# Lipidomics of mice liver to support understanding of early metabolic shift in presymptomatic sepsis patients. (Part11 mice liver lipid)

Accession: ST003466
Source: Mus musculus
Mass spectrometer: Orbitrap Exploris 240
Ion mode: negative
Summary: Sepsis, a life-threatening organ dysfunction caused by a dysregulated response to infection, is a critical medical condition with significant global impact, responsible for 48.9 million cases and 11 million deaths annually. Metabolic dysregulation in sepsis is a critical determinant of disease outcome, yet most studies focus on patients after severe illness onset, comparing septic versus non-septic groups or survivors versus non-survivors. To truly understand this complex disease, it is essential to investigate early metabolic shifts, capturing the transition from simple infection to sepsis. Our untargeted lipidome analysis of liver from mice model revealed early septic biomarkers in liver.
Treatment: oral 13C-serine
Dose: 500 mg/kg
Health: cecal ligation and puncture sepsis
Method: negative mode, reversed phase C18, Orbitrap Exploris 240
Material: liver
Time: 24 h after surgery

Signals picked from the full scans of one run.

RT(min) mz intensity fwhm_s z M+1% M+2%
7.15 898.087 1.2e6 5 1 59 46
7.16 887.193 8.2e6 7 1 73 56
7.17 776.544 2.0e6 9 1 45 15
7.20 953.536 1.3e6 7 1 59 19
7.21 817.158 1.3e6 7 1 76 59
7.24 885.549 4.4e7 8 1 52 16
7.28 826.560 5.5e7 10 1 51 15
7.31 762.508 6.7e7 9 1 51 17
7.33 803.196 1.2e6 10 1 67 -
7.33 892.465 1.2e6 14 - - -
7.36 830.495 2.1e6 13 1 49 -
7.36 894.547 1.9e6 14 - - -
7.42 210.950 1.3e6 6 - - -
7.42 256.955 1.2e6 7 - - -
7.44 932.103 1.8e6 5 1 67 62
7.46 903.152 1.8e6 5 1 83 68
7.46 896.187 1.3e6 5 1 87 94
7.47 869.165 4.9e6 5 1 75 96
7.47 947.181 4.2e6 5 1 87 70
7.47 856.510 1.5e6 5 1 66 19
7.48 852.575 1.3e7 9 1 56 17
7.48 747.517 1.6e6 8 1 51 16
7.50 788.523 2.7e7 9 1 51 15
7.50 789.144 1.0e7 7 1 72 56
7.50 202.079 4.2e6 10 1 10 -
7.50 810.528 2.1e6 7 1 69 27
7.51 743.139 1.6e8 7 1 71 59
7.51 833.189 1.4e7 7 1 73 62
7.51 817.156 9.5e6 7 1 77 77
7.51 727.108 5.3e6 7 - - -
7.51 815.178 3.4e6 7 1 76 -
7.53 728.109 4.0e6 7 1 74 43
7.55 803.196 8.5e6 7 1 79 65
7.59 802.560 1.4e8 10 1 49 14
7.62 595.101 2.2e7 8 1 58 43
7.62 593.122 1.7e6 8 1 53 -
7.63 667.141 5.1e7 8 1 67 51
7.63 713.146 7.2e6 7 1 64 49
7.63 505.051 1.5e6 6 1 36 27
7.63 757.191 1.3e6 8 1 65 57
7.67 932.517 2.3e6 15 1 53 17
7.68 870.547 4.2e6 15 1 53 -
7.68 792.532 1.4e6 16 1 52 40
7.70 902.112 1.8e6 3 1 66 60
7.71 206.973 6.1e6 19 - - -
7.74 210.950 1.4e6 9 - - -
7.74 256.955 1.3e6 16 - - -
7.80 958.533 1.2e6 13 1 57 20
7.83 567.088 2.5e6 8 1 50 32
7.83 896.563 2.2e6 13 1 52 17
7.83 521.082 1.4e6 8 1 50 36
7.84 828.575 3.3e7 11 1 53 16
7.84 743.138 8.4e6 8 1 70 57
7.84 833.188 2.6e6 7 - - -
7.84 834.189 2.2e6 7 1 78 44
7.84 879.194 1.9e6 8 1 79 65
7.85 738.508 4.1e7 9 1 49 15
7.85 893.155 1.2e6 9 1 89 80
7.86 806.495 2.2e6 11 1 49 18
7.86 868.465 1.4e6 11 - - -
7.94 1040.122 2.0e6 6 1 91 106
7.94 1050.152 1.8e6 6 1 90 78
7.97 1021.197 1.6e7 12 1 93 86
7.98 1032.091 1.5e6 13 - - -
8.02 240.059 3.8e6 8 1 10 -
8.02 202.079 2.9e6 16 1 14 -
8.03 951.234 1.2e8 8 1 87 80
8.03 313.078 4.5e7 8 1 22 12
8.03 239.060 2.8e7 8 - - -
8.03 223.028 1.8e7 8 - - -
8.03 943.204 1.1e7 9 1 66 44
8.03 941.205 9.5e6 9 1 90 -
8.03 387.097 4.9e6 8 1 29 18
8.03 241.056 3.0e6 7 - - -
8.03 224.027 2.6e6 7 1 8 -
8.04 297.047 6.1e6 8 - - -
8.04 968.224 3.8e6 10 1 97 82
8.04 461.116 2.9e6 8 1 41 28
8.04 977.230 2.1e6 8 1 99 68
8.04 1019.222 2.0e6 10 1 90 -
8.04 225.025 2.0e6 8 - - -
8.04 507.121 1.5e6 7 1 36 25
8.05 1033.092 1.2e6 14 - - -
8.09 764.523 2.7e7 10 1 52 14
8.09 832.511 2.6e6 10 1 46 16
8.09 894.481 1.4e6 10 1 59 20
8.11 792.142 2.7e6 9 - - -
8.14 789.144 1.0e7 9 1 68 58
8.15 743.139 1.3e8 9 1 70 58
8.15 815.178 3.5e6 9 1 76 75
8.15 797.603 2.2e6 10 1 49 14
8.15 793.140 1.4e6 7 1 36 -
8.16 869.165 7.3e6 10 1 81 100
8.16 947.181 7.2e6 9 1 80 69
8.16 896.185 2.3e6 9 1 91 73
8.17 833.189 1.4e7 9 1 80 65
8.17 903.152 2.7e6 9 1 78 67
8.17 852.575 1.9e6 10 1 46 -
8.17 932.105 1.3e6 9 1 85 -
8.19 714.508 2.5e7 9 1 49 14
8.19 828.575 8.9e6 12 1 49 15
8.19 854.590 1.2e6 11 1 53 -
8.20 567.088 5.2e6 9 1 49 33
8.20 521.082 2.5e6 8 1 44 31
8.20 782.495 2.2e6 9 1 48 14
8.20 844.465 1.3e6 10 1 46 19
8.24 667.141 4.9e6 8 1 65 47
8.26 746.512 2.0e6 8 1 49 17
8.42 776.523 1.8e6 9 1 55 17
8.43 840.575 1.4e6 10 1 49 15
8.44 740.523 2.3e7 10 1 48 14
8.45 808.510 2.2e6 11 1 49 15
8.45 870.481 1.3e6 10 1 53 16
8.79 816.576 2.7e6 11 1 52 16
8.93 722.513 3.0e6 10 1 45 11
8.96 1085.128 2.3e6 11 1 104 104
9.03 878.591 2.4e7 10 1 58 19
9.03 817.157 6.8e6 8 1 80 67
9.03 727.107 3.1e6 8 1 67 52
9.03 946.578 2.3e6 11 1 60 -
9.03 907.207 1.8e6 8 1 90 72
9.03 1008.549 1.4e6 11 1 56 22
9.05 1025.158 1.5e6 10 1 102 95
9.08 752.523 2.1e6 10 1 52 16
9.13 778.560 3.6e6 11 1 46 12
9.42 1085.128 1.5e6 9 1 97 97
9.45 804.576 4.1e7 12 1 50 15
9.45 872.563 3.7e6 13 1 50 16
9.45 934.533 2.0e6 13 1 52 17
9.49 817.157 9.1e6 11 1 78 64
9.50 961.212 5.0e6 10 1 84 64
9.50 727.107 3.5e6 11 1 70 56
9.50 907.207 2.8e6 10 1 83 73
9.55 1021.200 1.7e6 10 1 94 76
9.55 943.184 1.2e6 10 1 89 109
9.65 582.510 8.1e6 9 1 46 16
9.65 650.497 3.1e6 8 1 45 16
9.65 572.481 2.4e6 9 1 42 34
9.69 856.597 4.7e6 12 - - -
9.69 922.578 2.0e6 14 - - -
9.71 1085.128 1.7e6 9 1 99 97
9.72 790.539 3.2e7 11 1 53 18
9.72 854.591 2.8e7 12 1 55 -
9.72 831.594 2.4e6 15 - - -
9.73 858.526 2.2e6 14 - - -
9.75 920.496 1.4e6 13 1 51 -
9.77 804.106 6.3e6 10 - - -
9.77 805.104 5.3e6 10 1 50 24
9.77 830.591 4.7e6 15 - - -
9.77 859.529 1.3e6 14 1 36 9
9.78 803.105 7.5e6 10 - - -
9.86 880.606 1.5e6 11 1 59 19
10.00 256.955 1.6e6 22 - - -
10.01 206.973 6.1e6 97 1 6 -
10.01 210.950 1.7e6 36 - - -
10.04 766.539 1.2e6 11 1 51 16
10.05 743.139 1.2e6 10 1 68 56
10.08 960.549 2.2e6 16 1 55 21
10.09 820.563 1.4e6 16 - - -
10.10 830.591 5.9e7 12 1 52 15
10.10 893.155 6.5e6 10 1 90 75
10.10 898.578 4.4e6 15 1 54 -
10.12 875.145 4.6e6 10 1 87 76
10.12 803.105 2.5e6 10 1 76 63
10.13 965.195 1.2e7 10 1 89 83
10.13 202.079 1.3e6 13 - - -
10.22 856.606 1.3e6 14 1 56 17
10.24 1025.161 6.7e6 11 1 95 94
10.41 743.139 1.1e7 10 1 70 56
10.41 817.157 2.6e6 10 - - -
10.41 909.207 1.4e6 9 1 57 -
10.42 1116.139 2.5e6 9 - - -
10.42 1124.171 2.0e6 15 1 91 94
10.42 1115.141 1.9e6 10 - - -
10.44 818.158 2.2e6 8 1 77 41
10.44 907.207 1.8e6 9 - - -
10.44 908.208 1.7e6 9 - - -
10.46 1025.253 8.7e7 10 1 96 91
10.46 766.539 7.3e7 13 1 50 16
10.46 313.078 2.1e7 10 1 23 14
10.46 239.060 1.9e7 10 - - -
10.46 223.028 1.7e7 10 - - -
10.46 1042.242 3.4e6 16 1 97 88
10.46 297.047 3.1e6 11 - - -
10.46 1093.240 2.0e6 15 1 80 -
10.46 224.027 1.9e6 10 - - -
10.46 241.056 1.8e6 10 - - -
10.46 897.500 1.4e6 15 1 39 -
10.47 387.097 5.8e6 10 1 34 20
10.47 225.025 1.6e6 10 - - -
10.49 202.079 2.9e6 13 1 11 -
10.50 1017.223 8.3e6 14 1 65 46
10.50 769.548 2.8e6 12 1 18 -
10.50 240.059 2.2e6 11 1 10 -
10.50 964.484 1.2e6 18 - - -
10.51 1015.224 6.7e6 14 1 93 -
10.51 834.526 5.1e6 15 1 59 -
10.51 896.496 2.9e6 15 - - -
10.57 595.101 1.2e6 9 1 56 -
10.60 1095.216 1.0e7 21 1 96 89
10.60 792.554 3.0e6 10 1 55 17
10.63 1106.110 1.7e6 24 1 80 64
10.63 1114.140 1.6e6 12 - - -
10.63 1117.138 1.5e6 20 - - -
10.91 742.539 2.0e7 12 1 48 13
10.91 810.526 2.1e6 13 - - -
10.91 856.606 2.0e6 13 - - -
10.91 872.496 1.3e6 12 1 49 17
10.94 210.950 1.3e6 41 - - -
10.94 1025.162 1.3e6 25 1 96 88
10.94 256.955 1.2e6 43 - - -
10.95 206.973 4.1e6 34 1 5 2
12.07 1011.200 1.2e6 11 1 87 80
12.53 1035.231 4.7e6 11 1 84 74
12.54 832.607 3.4e6 16 1 51 16
12.71 1102.087 1.3e6 3 1 72 46
12.73 1011.200 2.2e6 12 1 90 84
12.73 1079.187 1.3e6 12 1 96 -
12.73 1001.172 1.3e6 12 1 94 -
12.74 1081.170 2.0e6 12 1 86 76
12.75 1003.170 1.5e6 12 1 64 45
13.04 1081.171 2.0e6 10 1 88 -
13.04 1030.193 1.3e6 7 1 58 32
13.04 1001.171 1.2e6 9 1 99 -
13.05 1003.170 1.5e6 8 1 71 51
13.06 1079.188 1.3e6 7 1 95 -
13.06 1029.194 1.2e6 7 - - -
13.11 1117.210 1.2e6 3 - - -
13.13 593.122 2.1e6 5 1 51 40
13.15 1190.157 1.5e6 4 1 75 44
13.15 1180.125 1.3e6 5 1 101 87
13.16 1173.233 2.8e6 7 1 57 -
13.17 1169.236 8.8e6 6 1 92 90
13.17 1116.270 4.0e6 5 - - -
13.18 1099.272 1.6e8 4 1 102 101
13.18 223.028 5.7e7 4 - - -
13.18 239.060 5.5e7 4 - - -
13.18 313.078 2.2e7 4 1 19 15
13.18 1091.242 1.6e7 4 1 75 49
13.18 1090.243 1.5e7 4 - - -
13.18 1089.243 1.2e7 5 - - -
13.18 202.079 1.0e7 4 1 11 -
13.18 224.027 7.8e6 4 1 7 -
13.18 240.058 7.6e6 4 1 9 -
13.18 241.056 5.7e6 4 - - -
13.18 297.047 5.6e6 3 1 18 9
13.18 225.025 5.0e6 4 - - -
13.18 1117.269 4.7e6 4 1 104 62
13.18 203.087 2.8e6 4 - - -
13.18 1125.269 1.6e6 4 1 111 88
13.18 858.622 1.4e6 5 1 43 -
13.19 1072.168 8.6e6 4 1 85 49
13.19 387.097 7.4e6 5 1 31 21
13.19 1071.167 6.7e6 5 - - -
13.19 1115.210 4.5e6 4 1 92 83
13.19 1167.258 3.1e6 5 1 101 -
13.20 965.195 3.6e7 4 - - -
13.20 966.195 3.6e7 4 1 87 50
13.20 1025.161 1.6e7 5 - - -
13.20 1027.161 1.5e7 5 1 62 34
13.20 875.144 1.3e7 4 - - -
13.20 876.145 1.2e7 4 1 86 48
13.20 803.105 3.2e6 5 1 66 74
13.20 893.156 2.8e6 7 1 67 62
13.20 744.554 1.7e6 5 1 43 -
13.21 1085.219 2.2e6 5 1 89 90
13.26 1011.200 5.6e6 5 1 89 83
13.26 1087.128 1.6e6 17 1 59 33
13.28 794.570 2.0e6 4 1 50 14
13.29 1001.172 2.3e6 5 1 76 -
13.30 1005.168 1.4e6 4 1 51 21
13.35 1231.202 1.4e6 20 - - -
13.38 1085.129 1.5e6 16 1 99 -
13.39 1025.162 2.7e7 5 1 102 97
13.39 1015.198 2.7e6 7 - - -
13.39 1088.152 1.4e6 5 1 80 92
13.40 1063.137 2.0e6 5 1 84 52
13.40 1062.139 1.6e6 5 - - -
13.40 1061.139 1.5e6 5 - - -
13.41 1139.154 2.6e6 6 1 93 107
13.43 951.234 5.2e6 3 1 87 77
13.43 206.973 1.6e6 22 - - -
13.44 1011.200 8.5e6 7 1 94 88
13.45 1016.197 1.3e6 7 1 33 -
13.48 965.195 3.6e7 3 1 95 88
13.48 875.145 1.3e7 3 1 81 -
13.48 1081.178 6.8e6 5 1 77 58
13.48 1003.170 6.7e6 5 1 69 50
13.48 1001.171 5.8e6 6 1 86 -
13.48 878.144 5.4e6 3 - - -
13.48 1079.187 5.0e6 6 1 98 -
13.48 1028.173 3.1e6 4 1 80 -
13.48 1030.194 2.6e6 4 1 59 32
13.48 1153.187 1.5e6 5 - - -
13.48 895.154 1.5e6 3 1 59 -
13.48 1024.177 1.5e6 5 - - -
13.48 894.156 1.4e6 3 - - -
13.48 880.142 1.2e6 3 - - -
13.48 1033.185 1.2e6 5 1 72 60
13.53 951.234 2.9e7 3 1 91 78
13.53 943.203 5.3e6 3 1 57 45
13.53 1019.221 4.5e6 3 1 90 78
13.53 941.205 4.3e6 3 1 94 -
13.53 815.178 2.9e6 3 1 73 59
13.53 905.228 2.2e6 3 - - -
13.53 906.229 2.1e6 3 1 85 45
13.54 743.139 1.5e6 4 - - -
13.54 593.122 1.5e6 3 1 54 42
13.54 744.139 1.2e6 3 1 67 32
13.56 1109.250 3.0e6 3 1 91 76
13.57 965.195 4.1e7 4 1 95 87
13.57 875.145 1.5e7 4 1 83 76
13.57 893.155 2.5e6 4 1 87 76
13.58 1011.200 1.1e7 4 1 92 99
13.58 803.105 4.1e6 4 1 65 63
13.59 925.662 2.8e6 5 1 58 23
13.60 1173.290 1.4e8 3 1 113 -
13.60 223.028 5.7e7 3 - - -
13.60 239.060 5.1e7 3 - - -
13.60 313.078 2.7e7 3 1 21 13
13.60 857.675 1.6e7 5 1 60 23
13.60 1165.260 1.3e7 4 1 77 55
13.60 1164.263 9.2e6 4 - - -
13.60 1163.263 7.8e6 4 - - -
13.60 202.079 7.2e6 5 1 15 -
13.60 297.047 6.9e6 3 - - -
13.60 240.059 6.7e6 3 1 9 -
13.60 224.027 6.3e6 3 1 11 -
13.60 225.025 5.8e6 3 - - -
13.60 241.056 5.2e6 3 - - -
13.60 1191.282 4.8e6 4 1 98 69
13.60 387.097 4.1e6 3 1 24 19
13.60 1241.276 4.1e6 3 1 100 -
13.60 1199.287 2.2e6 3 1 91 87
13.60 203.087 2.1e6 4 - - -
13.60 298.047 1.5e6 3 - - -
13.60 203.074 1.2e6 4 - - -
13.61 1243.258 7.8e6 6 1 102 85
13.61 1190.281 3.9e6 4 - - -
13.61 1086.129 2.5e6 5 1 88 64
13.63 831.659 9.1e6 5 1 47 18
13.63 1176.183 5.0e6 6 1 84 65
13.63 1175.184 3.1e6 10 - - -
13.63 1085.128 2.0e6 5 - - -
13.63 899.646 1.5e6 5 - - -
13.64 815.178 6.8e6 4 - - -
13.64 743.139 6.7e6 4 1 72 55
13.64 816.179 5.7e6 3 1 78 39
13.65 1115.212 1.5e7 7 1 98 102
13.65 1026.162 9.3e6 8 1 91 60
13.65 1025.161 9.0e6 8 - - -
13.65 1099.198 1.2e6 6 1 74 58
13.66 1229.206 2.4e6 5 1 99 97
13.66 1153.187 1.8e6 4 1 66 51
13.66 1152.189 1.3e6 5 - - -
13.68 1161.229 1.3e6 7 1 84 -
13.70 206.973 1.5e6 17 - - -
13.70 1279.100 1.4e6 7 1 81 55
13.76 968.226 1.6e6 4 - - -
13.77 815.178 1.2e7 4 1 81 66
13.77 593.122 7.7e6 4 1 55 38
13.77 905.228 6.8e6 4 1 90 77
13.77 1026.162 5.0e6 4 - - -
13.77 639.128 4.0e6 4 1 54 39
13.77 743.139 3.9e6 4 1 72 53
13.77 1019.221 3.6e6 5 1 86 82
13.77 941.205 3.2e6 4 1 81 109
13.77 1028.160 3.0e6 4 - - -
13.77 1217.135 2.5e6 4 1 113 -
13.77 969.226 1.5e6 4 1 75 49
13.81 664.588 2.1e6 4 1 55 31
13.82 638.573 1.8e6 5 1 53 29
13.83 1056.246 2.8e6 3 1 97 60
13.83 1235.144 2.1e6 4 1 113 -
13.83 854.672 1.8e6 3 1 57 28
13.83 1169.237 1.7e6 3 1 94 93
13.83 1093.220 1.7e6 3 1 80 57
13.83 1092.222 1.4e6 3 - - -
13.84 965.195 6.8e6 3 1 91 83
13.84 875.145 2.2e6 3 1 75 -
13.86 828.656 1.3e6 4 1 55 23
13.89 690.604 4.9e6 4 1 50 21
13.89 680.575 2.0e6 4 1 58 45
13.89 707.594 1.2e6 3 1 49 -
13.92 743.139 1.4e7 3 1 74 56
13.92 966.195 1.1e7 4 1 87 44
13.92 1055.245 9.7e6 4 1 103 94
13.92 875.145 3.0e6 3 1 70 63
13.92 664.588 1.6e6 4 1 62 -
13.93 1247.309 1.0e8 3 1 121 -
13.93 223.028 3.1e7 4 - - -
13.93 239.060 2.3e7 3 - - -
13.93 313.078 2.3e7 4 1 23 12
13.93 1239.279 1.4e7 4 1 78 57
13.93 965.195 1.1e7 4 - - -
13.93 1237.280 9.5e6 4 1 103 -
13.93 1026.162 9.2e6 3 1 87 53
13.93 1025.162 8.9e6 3 - - -
13.93 202.079 7.7e6 4 1 11 -
13.93 1317.278 6.4e6 5 1 83 82
